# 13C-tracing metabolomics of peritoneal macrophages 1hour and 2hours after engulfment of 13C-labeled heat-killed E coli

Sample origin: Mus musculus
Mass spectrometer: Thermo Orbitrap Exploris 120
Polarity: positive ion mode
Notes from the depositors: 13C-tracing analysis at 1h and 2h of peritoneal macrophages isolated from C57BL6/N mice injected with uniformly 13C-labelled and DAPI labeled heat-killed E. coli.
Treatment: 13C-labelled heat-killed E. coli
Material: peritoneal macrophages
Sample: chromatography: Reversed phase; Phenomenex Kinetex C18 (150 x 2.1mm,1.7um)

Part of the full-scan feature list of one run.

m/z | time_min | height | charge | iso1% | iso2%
214.004 | 4.03 | 1.8e5 | - | - | -
404.236 | 4.03 | 1.6e5 | - | - | -
318.907 | 4.03 | 1.4e5 | - | - | -
206.938 | 4.03 | 7.9e4 | - | - | -
163.491 | 4.03 | 7.8e4 | - | - | -
153.998 | 4.03 | 6.1e4 | - | - | -
258.886 | 4.04 | 2.1e5 | - | - | -
113.518 | 4.04 | 1.2e5 | - | - | -
120.037 | 4.04 | 1.1e5 | - | - | -
297.917 | 4.04 | 1.1e5 | - | - | -
134.477 | 4.04 | 1.1e5 | - | - | -
252.973 | 4.04 | 9.9e4 | - | - | -
160.984 | 4.04 | 9.1e4 | - | - | -
167.486 | 4.04 | 7.9e4 | - | - | -
303.884 | 4.04 | 4.1e5 | - | - | -
199.013 | 4.04 | 1.5e5 | - | - | -
72.937 | 4.04 | 1.1e5 | - | - | -
83.536 | 4.04 | 1.0e5 | - | - | -
150.014 | 4.04 | 7.9e4 | - | - | -
119.515 | 4.04 | 7.3e4 | - | - | -
159.958 | 4.04 | 6.7e4 | - | - | -
127.457 | 4.04 | 6.2e4 | - | - | -
163.965 | 4.04 | 6.1e4 | - | - | -
119.029 | 4.05 | 2.5e5 | - | - | -
119.528 | 4.05 | 1.7e5 | - | - | -
170.981 | 4.05 | 1.1e5 | - | - | -
288.919 | 4.05 | 8.4e4 | - | - | -
249.939 | 4.05 | 7.9e4 | - | - | -
218.982 | 4.05 | 7.9e4 | - | - | -
89.003 | 4.05 | 7.6e4 | - | - | -
228.986 | 4.05 | 7.0e4 | - | - | -
480.718 | 4.05 | 6.3e4 | - | - | -
155.003 | 4.05 | 2.7e5 | - | - | -
219.019 | 4.05 | 2.5e5 | - | - | -
278.897 | 4.05 | 1.3e5 | - | - | -
206.434 | 4.05 | 9.5e4 | - | - | -
187.957 | 4.06 | 1.4e5 | - | - | -
191.024 | 4.06 | 5.8e4 | - | - | -
369.352 | 4.06 | 4.7e4 | - | - | -
162.998 | 4.06 | 1.5e5 | - | - | -
354.932 | 4.06 | 8.4e4 | - | - | -
221.994 | 4.06 | 7.3e4 | - | - | -
160.960 | 4.06 | 7.1e4 | - | - | -
217.998 | 4.06 | 4.3e5 | - | - | -
146.961 | 4.06 | 3.2e5 | - | - | -
197.993 | 4.06 | 3.0e5 | - | - | -
100.014 | 4.06 | 2.7e5 | - | - | -
97.969 | 4.06 | 1.8e5 | - | - | -
69.495 | 4.06 | 1.1e5 | - | - | -
120.025 | 4.06 | 9.8e4 | - | - | -
308.888 | 4.06 | 8.1e4 | - | - | -
102.509 | 4.06 | 7.7e4 | - | - | -
198.977 | 4.06 | 7.6e4 | - | - | -
116.962 | 4.06 | 7.2e4 | - | - | -
220.936 | 4.06 | 5.7e4 | - | - | -
235.960 | 4.06 | 5.2e4 | - | - | -
159.962 | 4.07 | 3.7e5 | - | - | -
160.966 | 4.07 | 1.2e5 | - | - | -
195.102 | 4.07 | 9.2e4 | - | - | -
145.985 | 4.07 | 9.1e4 | - | - | -
288.892 | 4.07 | 7.7e4 | - | - | -
220.443 | 4.07 | 7.2e4 | - | - | -
111.522 | 4.07 | 1.0e6 | - | - | -
143.959 | 4.07 | 1.6e5 | - | - | -
332.887 | 4.07 | 6.7e4 | - | - | -
481.982 | 4.07 | 4.7e4 | - | - | -
148.977 | 4.08 | 9.3e5 | - | - | -
81.521 | 4.08 | 9.2e5 | - | - | -
147.971 | 4.08 | 9.0e5 | - | - | -
114.972 | 4.08 | 2.0e5 | - | - | -
217.003 | 4.08 | 1.6e5 | - | - | -
710.078 | 4.08 | 1.4e5 | - | - | -
408.788 | 4.08 | 1.4e5 | - | - | -
202.012 | 4.08 | 1.1e5 | - | - | -
128.971 | 4.08 | 1.1e5 | - | - | -
145.468 | 4.08 | 8.8e4 | - | - | -
135.945 | 4.08 | 8.1e4 | - | - | -
141.955 | 4.08 | 6.2e4 | - | - | -
283.911 | 4.08 | 5.6e4 | - | - | -
215.024 | 4.08 | 9.6e4 | - | - | -
254.949 | 4.08 | 9.0e4 | - | - | -
303.904 | 4.08 | 8.7e4 | - | - | -
191.968 | 4.08 | 7.8e4 | - | - | -
189.008 | 4.08 | 6.0e4 | - | - | -
193.989 | 4.08 | 5.8e4 | - | - | -
214.988 | 4.08 | 5.6e4 | - | - | -
236.939 | 4.09 | 1.6e5 | - | - | -
260.924 | 4.09 | 9.3e4 | - | - | -
173.985 | 4.09 | 8.2e4 | - | - | -
163.984 | 4.09 | 7.8e4 | - | - | -
241.999 | 4.09 | 6.4e4 | - | - | -
112.956 | 4.09 | 4.5e4 | - | - | -
113.519 | 4.09 | 1.1e5 | - | - | -
194.983 | 4.09 | 1.1e5 | - | - | -
154.986 | 4.09 | 9.3e4 | - | - | -
129.953 | 4.09 | 5.6e4 | - | - | -
119.517 | 4.09 | 5.3e4 | - | - | -
304.886 | 4.09 | 4.5e4 | - | - | -
131.035 | 4.10 | 1.4e5 | - | - | -
175.977 | 4.10 | 1.0e5 | - | - | -
